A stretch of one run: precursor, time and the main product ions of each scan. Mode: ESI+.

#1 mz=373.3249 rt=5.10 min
mass = np.array([95.082, 113.069, 115.086, 125.098, 129.090, 149.058, 159.078, 165.125, 169.122, 210.194, 217.084, 227.203, 228.136, 241.126, 253.212, 254.248, 255.253, 277.204, 288.137, 293.246, 311.220, 311.273, 313.214, 332.084, 335.309, 355.258, 356.251, 357.057, 358.222, 365.104, 365.184, 370.288, 370.318, 371.304])
intensity = np.array([6, 7, 5, 5, 6, 6, 13, 6, 5, 5, 7, 8, 7, 5, 6, 100, 24, 6, 7, 7, 10, 5, 9, 5, 5, 16, 4, 6, 4, 7, 5, 10, 5, 20])

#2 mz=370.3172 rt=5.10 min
mass = np.array([109.099, 111.045, 111.089, 112.076, 115.086, 116.070, 129.105, 133.095, 135.081, 159.078, 173.970, 175.110, 177.105, 183.135, 197.192, 227.121, 247.256, 252.166, 253.215, 254.248, 254.740, 261.945, 278.218, 301.129, 303.147, 311.221, 331.128, 333.288, 336.254, 348.202, 351.297, 352.289, 353.309, 355.257, 356.260, 368.146])
intensity = np.array([11, 11, 10, 23, 44, 16, 8, 22, 8, 17, 9, 17, 10, 12, 10, 10, 9, 10, 19, 100, 9, 10, 9, 9, 9, 21, 11, 11, 17, 11, 49, 24, 13, 18, 9, 9])

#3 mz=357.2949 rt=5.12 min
mass = np.array([90.861, 95.093, 105.034, 111.121, 112.075, 113.078, 113.955, 115.087, 129.104, 147.111, 151.104, 157.100, 159.077, 163.074, 167.111, 175.107, 176.112, 177.114, 182.108, 197.010, 200.201, 232.153, 241.219, 251.248, 255.178, 279.241, 294.280, 297.251, 298.252, 315.288, 332.222, 339.264, 340.266, 341.273, 355.210, 355.280])
intensity = np.array([2, 2, 9, 2, 31, 5, 2, 6, 10, 3, 2, 2, 3, 20, 2, 100, 11, 3, 2, 3, 3, 3, 2, 3, 2, 7, 4, 8, 5, 2, 3, 19, 3, 2, 3, 2])

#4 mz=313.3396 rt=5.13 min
mass = np.array([95.047, 97.067, 103.123, 105.033, 109.101, 113.097, 131.086, 137.096, 149.060, 150.067, 165.120, 171.991, 185.118, 189.165, 205.154, 210.157, 211.092, 211.207, 217.122, 229.125, 251.053, 265.166, 266.181, 275.195, 279.191, 281.207, 291.682, 292.120, 295.228, 296.232, 296.295, 297.299, 311.199])
intensity = np.array([12, 13, 12, 13, 13, 13, 11, 12, 100, 13, 13, 14, 16, 12, 11, 12, 11, 25, 14, 14, 11, 13, 12, 10, 11, 16, 13, 14, 20, 12, 91, 27, 12])

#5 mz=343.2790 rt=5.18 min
mass = np.array([96.087, 105.033, 106.031, 109.097, 109.102, 123.118, 129.066, 129.945, 130.049, 131.057, 133.101, 138.090, 145.099, 147.077, 148.081, 157.089, 163.076, 164.077, 173.130, 179.180, 195.181, 197.190, 212.104, 214.216, 223.137, 226.894, 261.113, 284.260, 297.257, 325.244, 326.231, 327.233, 328.247, 329.188, 341.138])
intensity = np.array([6, 34, 5, 7, 5, 6, 68, 6, 81, 5, 7, 6, 6, 100, 7, 6, 28, 4, 6, 15, 7, 10, 7, 23, 6, 6, 6, 6, 9, 14, 10, 6, 7, 6, 7])

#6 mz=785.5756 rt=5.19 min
mass = np.array([211.208, 268.264, 269.267, 270.271, 355.261, 370.293, 371.328, 372.330, 373.332, 437.192])
intensity = np.array([1, 100, 19, 2, 1, 2, 99, 26, 3, 1])

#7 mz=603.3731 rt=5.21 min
mass = np.array([97.102, 107.084, 120.975, 125.095, 133.080, 144.116, 147.079, 153.091, 167.121, 189.127, 199.092, 207.104, 223.095, 227.128, 228.131, 229.133, 230.131, 231.109, 245.136, 313.687, 379.209, 397.222, 398.225, 415.233, 416.237, 417.241, 418.275, 493.165, 549.306, 550.305, 567.315, 568.323, 569.320, 585.325, 586.331, 587.330])
intensity = np.array([10, 7, 4, 26, 4, 4, 4, 13, 4, 4, 4, 4, 4, 72, 10, 6, 4, 4, 8, 4, 10, 63, 11, 100, 35, 8, 4, 4, 19, 7, 62, 15, 13, 58, 24, 7])

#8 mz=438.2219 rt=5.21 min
mass = np.array([113.074, 117.068, 128.046, 174.112, 247.134, 254.080, 287.160, 319.166, 399.129, 405.266, 405.321, 412.271, 435.137])
intensity = np.array([74, 89, 78, 81, 74, 70, 70, 74, 70, 63, 100, 96, 70])

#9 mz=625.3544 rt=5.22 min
mass = np.array([105.032, 107.085, 119.086, 125.095, 126.094, 135.081, 175.139, 182.082, 183.103, 189.107, 195.115, 209.926, 210.151, 211.093, 212.096, 216.177, 227.127, 229.085, 232.144, 238.040, 269.121, 335.222, 337.101, 365.126, 396.132, 409.213, 416.253, 417.242, 422.229, 437.206, 520.324, 567.302, 568.316, 587.329, 622.411, 622.878])
intensity = np.array([46, 44, 44, 58, 50, 40, 60, 50, 48, 46, 48, 44, 48, 44, 38, 40, 100, 42, 40, 44, 50, 40, 40, 29, 40, 54, 31, 31, 48, 44, 46, 42, 27, 33, 40, 44])

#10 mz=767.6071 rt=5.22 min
mass = np.array([93.070, 95.080, 96.048, 111.081, 113.071, 115.083, 121.101, 128.060, 133.106, 135.118, 159.075, 160.073, 191.178, 227.104, 281.107, 324.243, 355.257, 366.296, 367.261, 368.260, 369.268, 384.285, 385.289, 386.286, 388.253, 437.197, 438.199, 453.158, 454.169, 467.778, 484.037, 490.792, 511.730, 555.666, 557.674, 761.818])
intensity = np.array([7, 6, 7, 8, 11, 7, 13, 7, 8, 8, 22, 13, 8, 7, 7, 7, 8, 7, 62, 25, 8, 100, 43, 8, 8, 11, 8, 13, 7, 8, 7, 7, 7, 8, 7, 8])

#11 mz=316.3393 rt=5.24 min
mass = np.array([92.059, 105.036, 106.086, 128.970, 149.060, 150.061, 164.110, 191.147, 212.130, 232.932, 237.188, 243.215, 254.115, 256.141, 261.219, 263.195, 281.254, 283.205, 286.803, 297.292, 314.321])
intensity = np.array([16, 38, 16, 16, 100, 14, 17, 18, 16, 18, 17, 16, 20, 16, 18, 18, 14, 16, 16, 15, 19])

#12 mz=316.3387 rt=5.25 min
mass = np.array([97.105, 105.035, 106.039, 106.088, 149.060, 150.061, 177.091, 181.124, 185.118, 199.089, 254.112, 261.180, 297.294, 298.249, 314.326])
intensity = np.array([23, 32, 18, 60, 100, 28, 20, 25, 19, 17, 31, 17, 19, 20, 14])

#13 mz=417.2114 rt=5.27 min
mass = np.array([119.084, 120.089, 122.029, 159.073, 169.122, 191.062, 232.929, 243.097, 261.218, 271.173, 278.152, 279.229, 280.230, 310.228, 312.294, 313.205, 336.216, 338.165, 346.271, 363.233, 369.104, 382.271, 397.276, 399.339, 402.304, 414.318, 415.213, 415.296])
intensity = np.array([81, 24, 26, 31, 32, 28, 26, 26, 30, 27, 28, 100, 30, 28, 26, 28, 28, 31, 27, 28, 30, 35, 28, 34, 31, 19, 42, 28])

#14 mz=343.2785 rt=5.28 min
mass = np.array([101.074, 105.033, 109.066, 119.084, 123.076, 123.116, 125.096, 129.066, 130.050, 131.054, 135.120, 146.857, 147.076, 148.080, 151.075, 163.075, 163.108, 173.130, 179.191, 185.118, 197.189, 198.194, 214.216, 221.057, 235.196, 249.188, 280.228, 287.232, 298.232, 307.197, 308.296, 309.293, 324.215, 325.254, 326.230, 341.195])
intensity = np.array([5, 8, 3, 3, 3, 3, 3, 39, 100, 3, 3, 3, 50, 10, 3, 30, 3, 2, 3, 3, 16, 3, 15, 3, 3, 4, 7, 3, 3, 3, 16, 4, 6, 6, 4, 3])

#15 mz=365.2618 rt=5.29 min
mass = np.array([93.072, 105.036, 109.066, 120.102, 153.097, 160.080, 209.187, 237.142, 249.195, 331.196, 335.156, 345.220, 347.238, 348.213, 363.244])
intensity = np.array([71, 89, 82, 71, 100, 68, 75, 68, 68, 79, 68, 79, 86, 50, 71])

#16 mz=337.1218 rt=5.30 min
mass = np.array([91.056, 105.069, 125.094, 173.083, 237.222, 240.189, 254.864, 259.868, 285.216, 299.162, 311.186, 317.162, 317.213, 335.222])
intensity = np.array([43, 77, 43, 36, 38, 38, 36, 42, 40, 40, 42, 53, 32, 100])

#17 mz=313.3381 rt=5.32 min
mass = np.array([105.032, 119.080, 121.099, 135.081, 141.125, 142.994, 149.060, 149.099, 150.061, 152.081, 159.021, 159.121, 175.087, 193.197, 203.036, 254.137, 259.141, 268.205, 269.089, 272.032, 272.114, 275.116, 277.188, 277.213, 279.227, 293.211, 295.223, 296.226, 296.296, 297.298, 311.154])
intensity = np.array([29, 10, 9, 11, 11, 9, 100, 9, 8, 8, 8, 11, 10, 9, 9, 10, 9, 9, 10, 9, 9, 10, 10, 9, 9, 14, 6, 12, 88, 23, 13])

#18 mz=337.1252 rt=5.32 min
mass = np.array([91.048, 109.103, 151.089, 155.141, 243.218, 253.109, 255.203, 273.181, 281.181, 293.222, 335.219])
intensity = np.array([13, 11, 10, 12, 12, 11, 10, 12, 11, 10, 100])

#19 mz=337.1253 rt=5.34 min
mass = np.array([91.048, 97.975, 119.084, 128.955, 197.013, 204.918, 221.112, 246.113, 258.936, 263.040, 297.061, 298.128, 303.237, 314.681, 317.218, 319.287, 322.306, 335.211])
intensity = np.array([37, 56, 37, 38, 37, 38, 44, 46, 37, 44, 42, 42, 44, 46, 52, 37, 44, 100])

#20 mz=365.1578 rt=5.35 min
mass = np.array([137.134, 149.022, 167.103, 167.940, 179.159, 186.033, 193.150, 199.117, 207.076, 212.869, 217.178, 220.118, 243.100, 267.272, 272.951, 286.999, 306.291, 314.043, 324.025, 329.253, 347.184, 363.224, 363.328])
intensity = np.array([92, 73, 88, 77, 85, 81, 81, 85, 77, 73, 100, 73, 73, 77, 73, 62, 77, 85, 85, 81, 88, 58, 92])

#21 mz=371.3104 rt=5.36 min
mass = np.array([95.084, 100.078, 112.076, 113.077, 120.071, 127.110, 129.103, 131.083, 140.073, 153.129, 175.107, 176.109, 218.040, 227.125, 229.077, 265.170, 268.266, 269.957, 288.121, 291.230, 309.078, 311.267, 312.249, 313.242, 314.269, 319.226, 320.236, 324.705, 325.297, 326.296, 327.189, 345.188, 353.279, 354.294, 369.290])
intensity = np.array([5, 4, 59, 8, 5, 5, 11, 5, 5, 5, 100, 6, 5, 6, 5, 4, 24, 5, 5, 4, 5, 13, 5, 4, 5, 3, 4, 5, 4, 5, 5, 5, 29, 7, 4])

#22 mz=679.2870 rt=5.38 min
mass = np.array([109.103, 125.094, 149.059, 166.092, 171.111, 190.115, 196.107, 208.018, 218.005, 220.121, 222.985, 227.134, 227.169, 235.147, 236.065, 238.196, 255.092, 257.134, 299.258, 317.711, 337.105, 338.107, 365.135, 365.190, 365.234, 366.138, 369.207, 415.251, 437.301, 444.171, 452.320, 469.324, 624.640, 675.500, 676.873, 677.421])
intensity = np.array([8, 6, 11, 7, 6, 7, 7, 7, 7, 7, 8, 7, 7, 6, 8, 7, 8, 7, 7, 10, 72, 14, 100, 11, 10, 22, 7, 7, 8, 7, 8, 8, 8, 7, 8, 8])

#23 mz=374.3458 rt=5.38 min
mass = np.array([105.034, 106.036, 115.087, 147.115, 149.060, 150.062, 151.114, 153.098, 175.111, 176.109, 201.162, 233.133, 255.057, 255.232, 256.234, 257.236, 269.270, 270.277, 293.178, 299.261, 313.239, 319.233, 323.188, 337.102, 357.086, 357.270, 358.284, 371.329, 372.316, 372.787])
intensity = np.array([31, 7, 5, 4, 82, 9, 4, 4, 3, 8, 4, 4, 5, 100, 17, 7, 7, 5, 4, 5, 4, 4, 4, 9, 4, 8, 3, 5, 18, 4])

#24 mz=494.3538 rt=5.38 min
mass = np.array([105.033, 111.081, 117.002, 125.001, 149.059, 151.057, 155.042, 160.989, 161.991, 179.002, 184.071, 195.048, 197.010, 197.111, 199.025, 215.022, 233.033, 241.040, 245.075, 249.116, 255.058, 293.024, 311.254, 333.851, 334.096, 334.948, 335.101, 336.094, 337.101, 339.117, 340.154, 347.223, 357.050, 427.951, 459.306, 475.105])
intensity = np.array([28, 3, 3, 3, 17, 3, 3, 11, 3, 6, 23, 4, 12, 3, 4, 7, 4, 3, 3, 4, 4, 3, 3, 4, 100, 3, 48, 7, 6, 3, 3, 3, 3, 4, 3, 7])

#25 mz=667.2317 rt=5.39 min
mass = np.array([153.124, 205.158, 209.043, 213.116, 216.019, 237.151, 239.102, 261.039, 268.050, 275.060, 279.147, 334.810, 335.098, 336.194, 337.098, 344.251, 349.204, 353.079, 354.081, 354.230, 355.079, 379.264, 398.136, 424.278, 447.239, 473.082, 473.172, 498.184, 507.229, 509.129, 509.740, 514.229, 553.910, 654.362, 665.286, 665.323])
intensity = np.array([3, 3, 4, 4, 3, 3, 3, 3, 3, 4, 3, 3, 3, 3, 4, 3, 3, 100, 17, 3, 17, 3, 3, 3, 4, 3, 3, 3, 3, 3, 3, 3, 4, 3, 5, 5])

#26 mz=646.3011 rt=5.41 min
mass = np.array([105.033, 106.036, 149.060, 150.062, 315.123, 316.127, 332.148, 337.106])
intensity = np.array([6, 1, 38, 8, 15, 3, 5, 100])

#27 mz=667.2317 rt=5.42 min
mass = np.array([110.038, 124.078, 125.098, 149.057, 149.095, 175.105, 195.069, 208.124, 209.158, 230.116, 255.130, 260.092, 262.068, 267.025, 327.082, 328.662, 337.102, 351.125, 353.080, 354.086, 355.076, 355.211, 368.722, 375.222, 420.205, 423.255, 459.273, 474.142, 489.785, 513.058, 573.309, 607.307, 617.348, 629.365, 645.538, 665.396])
intensity = np.array([6, 7, 9, 6, 7, 9, 7, 9, 6, 7, 7, 7, 6, 6, 8, 8, 12, 4, 100, 29, 10, 10, 8, 6, 8, 7, 6, 7, 7, 6, 8, 6, 11, 7, 6, 6])

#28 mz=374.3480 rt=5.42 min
mass = np.array([85.028, 105.035, 106.036, 149.060, 150.061, 155.146, 166.085, 188.968, 231.164, 255.232, 256.231, 257.122, 267.129, 267.158, 271.151, 308.295, 313.236, 339.257, 355.263, 358.212, 370.243, 372.311])
intensity = np.array([5, 34, 5, 100, 15, 5, 5, 5, 5, 29, 6, 5, 5, 5, 5, 5, 20, 7, 4, 6, 5, 84])

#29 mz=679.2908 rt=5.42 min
mass = np.array([95.086, 96.091, 123.076, 137.059, 149.055, 156.093, 163.073, 201.131, 203.019, 221.131, 224.157, 227.116, 243.094, 278.215, 291.193, 295.234, 296.151, 331.715, 337.105, 338.103, 339.172, 351.176, 365.136, 366.141, 381.269, 446.265, 482.255, 525.248, 534.313, 641.395, 676.387])
intensity = np.array([6, 5, 6, 5, 5, 7, 5, 7, 5, 6, 5, 5, 8, 5, 5, 8, 5, 7, 41, 4, 5, 5, 100, 16, 5, 5, 5, 6, 7, 4, 6])

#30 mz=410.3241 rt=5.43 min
mass = np.array([95.084, 96.091, 113.074, 116.070, 119.085, 121.110, 133.087, 145.101, 149.063, 149.134, 159.077, 159.975, 161.136, 171.100, 175.158, 176.107, 190.164, 203.115, 217.194, 232.141, 233.181, 235.201, 245.150, 246.138, 253.247, 262.219, 275.133, 299.190, 349.284, 363.150, 373.268, 393.276, 394.279, 407.234, 408.144, 408.294])
intensity = np.array([11, 11, 10, 10, 9, 9, 10, 8, 10, 22, 52, 10, 15, 9, 10, 18, 8, 9, 18, 9, 10, 24, 10, 13, 8, 15, 11, 9, 13, 11, 9, 100, 37, 10, 12, 13])

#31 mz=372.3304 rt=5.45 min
mass = np.array([98.103, 109.099, 112.076, 113.078, 116.079, 125.096, 140.005, 149.059, 150.055, 156.098, 161.081, 171.102, 173.114, 175.107, 176.115, 186.004, 195.126, 199.042, 203.101, 209.115, 223.072, 241.163, 242.115, 255.234, 263.234, 268.264, 283.138, 301.091, 311.269, 313.238, 314.238, 323.914, 335.218, 353.287, 354.282, 356.220])
intensity = np.array([13, 12, 100, 13, 17, 14, 12, 51, 12, 13, 12, 11, 13, 95, 12, 12, 14, 12, 13, 12, 16, 13, 17, 37, 13, 13, 17, 13, 21, 62, 30, 11, 13, 22, 15, 11])

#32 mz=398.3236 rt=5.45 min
mass = np.array([93.071, 109.105, 113.072, 114.056, 115.089, 121.101, 123.115, 133.062, 135.118, 157.021, 159.076, 160.073, 166.159, 171.106, 190.077, 191.114, 195.076, 199.112, 205.197, 206.197, 207.173, 208.050, 211.206, 223.205, 269.231, 295.224, 319.276, 326.244, 336.272, 373.219, 381.275, 382.278, 383.276, 384.190, 389.190, 396.305])
intensity = np.array([4, 4, 8, 7, 3, 5, 4, 8, 5, 4, 42, 3, 4, 3, 3, 3, 4, 3, 5, 5, 3, 4, 7, 3, 3, 3, 3, 4, 4, 3, 100, 13, 6, 3, 3, 6])

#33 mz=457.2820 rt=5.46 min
mass = np.array([122.946, 137.129, 141.118, 146.003, 149.061, 157.925, 188.016, 194.163, 206.936, 211.153, 215.033, 231.146, 237.880, 274.171, 285.243, 286.247, 287.251, 287.275, 372.124, 374.225, 391.154, 401.281, 405.253, 423.231, 423.305, 437.288, 440.246, 455.185])
intensity = np.array([7, 9, 7, 7, 7, 6, 8, 6, 8, 7, 7, 7, 8, 8, 100, 17, 13, 7, 9, 9, 6, 6, 7, 4, 5, 6, 6, 5])

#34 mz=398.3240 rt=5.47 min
mass = np.array([95.086, 97.101, 107.089, 113.070, 114.059, 115.085, 121.099, 123.117, 127.050, 127.070, 133.061, 134.064, 135.115, 149.134, 158.968, 159.077, 160.078, 167.106, 172.069, 176.100, 205.193, 223.208, 224.204, 225.077, 263.167, 268.227, 269.239, 282.165, 353.352, 355.298, 361.232, 363.261, 367.707, 381.274, 382.277, 383.280])
intensity = np.array([3, 3, 3, 15, 3, 9, 4, 3, 3, 3, 9, 3, 8, 8, 3, 40, 5, 3, 3, 5, 9, 17, 5, 4, 3, 5, 5, 3, 3, 5, 5, 4, 3, 100, 27, 7])

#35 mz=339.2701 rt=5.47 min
mass = np.array([91.054, 113.979, 141.960, 143.104, 159.968, 163.070, 182.071, 188.005, 193.118, 199.028, 202.027, 210.048, 210.085, 211.105, 212.084, 229.113, 252.069, 266.080, 270.139, 275.107, 293.209, 301.081, 305.231, 308.267, 321.243, 331.208, 336.191, 337.105, 337.231])
intensity = np.array([3, 3, 6, 3, 3, 3, 3, 3, 3, 4, 2, 3, 3, 3, 6, 3, 3, 3, 3, 3, 3, 4, 3, 4, 4, 3, 4, 100, 9])

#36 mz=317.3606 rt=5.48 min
mass = np.array([95.090, 105.034, 106.038, 119.084, 123.116, 133.963, 134.066, 137.095, 139.106, 141.087, 141.165, 141.955, 145.965, 147.118, 149.059, 150.062, 151.107, 155.109, 155.141, 165.127, 168.053, 175.146, 183.135, 193.195, 219.131, 221.119, 230.097, 235.211, 243.187, 245.223, 253.251, 263.240, 275.017, 281.245, 298.234, 301.209])
intensity = np.array([6, 51, 7, 9, 15, 7, 7, 10, 6, 7, 8, 7, 7, 6, 100, 24, 14, 8, 7, 11, 7, 6, 9, 7, 7, 7, 7, 7, 7, 7, 7, 13, 8, 16, 7, 7])

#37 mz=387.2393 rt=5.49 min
mass = np.array([105.067, 113.070, 114.056, 115.051, 117.066, 121.102, 123.121, 131.045, 145.068, 147.080, 148.085, 159.077, 160.080, 173.097, 176.103, 191.107, 192.110, 201.147, 211.202, 223.202, 237.148, 238.154, 241.215, 242.219, 282.278, 325.238, 325.279, 326.238, 341.126, 351.267, 352.258, 369.276, 370.278, 371.277, 384.310, 385.314])
intensity = np.array([5, 10, 7, 6, 7, 6, 5, 6, 5, 16, 6, 81, 5, 22, 6, 100, 15, 5, 11, 6, 42, 11, 6, 5, 5, 9, 7, 7, 5, 9, 6, 91, 36, 9, 22, 26])

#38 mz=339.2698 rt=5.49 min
mass = np.array([91.056, 107.080, 109.066, 129.070, 149.131, 159.967, 163.075, 177.100, 196.054, 203.180, 208.055, 212.090, 221.154, 230.086, 253.124, 271.124, 273.181, 283.171, 303.157, 319.201, 322.298, 323.124, 324.319, 337.103, 337.239, 337.307])
intensity = np.array([6, 6, 7, 6, 6, 7, 6, 6, 6, 5, 5, 10, 6, 5, 7, 8, 5, 7, 6, 5, 7, 4, 6, 100, 6, 7])

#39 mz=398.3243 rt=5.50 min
mass = np.array([109.099, 113.071, 114.057, 115.087, 117.062, 121.102, 123.115, 126.092, 130.004, 130.097, 131.101, 135.118, 137.094, 159.076, 160.078, 164.151, 165.128, 171.098, 176.104, 187.149, 189.122, 205.191, 209.967, 223.206, 238.205, 297.147, 337.287, 344.262, 362.267, 363.268, 378.335, 378.873, 381.275, 382.278, 383.282, 396.307])
intensity = np.array([3, 9, 3, 3, 3, 3, 3, 6, 5, 3, 3, 3, 3, 48, 4, 3, 3, 3, 5, 3, 3, 10, 3, 12, 3, 3, 5, 3, 3, 5, 3, 3, 100, 30, 6, 6])

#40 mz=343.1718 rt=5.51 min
mass = np.array([105.034, 106.036, 163.075, 164.079, 175.113, 205.155, 249.220, 254.108, 255.227, 282.279, 308.292, 323.181, 323.217, 333.059, 341.134, 341.279, 341.306])
intensity = np.array([42, 16, 100, 16, 9, 8, 8, 8, 6, 7, 8, 10, 8, 9, 7, 7, 8])

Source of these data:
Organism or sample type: Homo sapiens
Mass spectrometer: maXis
Preparation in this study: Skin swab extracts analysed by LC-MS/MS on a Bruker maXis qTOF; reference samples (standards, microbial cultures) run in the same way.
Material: skin swab
Project: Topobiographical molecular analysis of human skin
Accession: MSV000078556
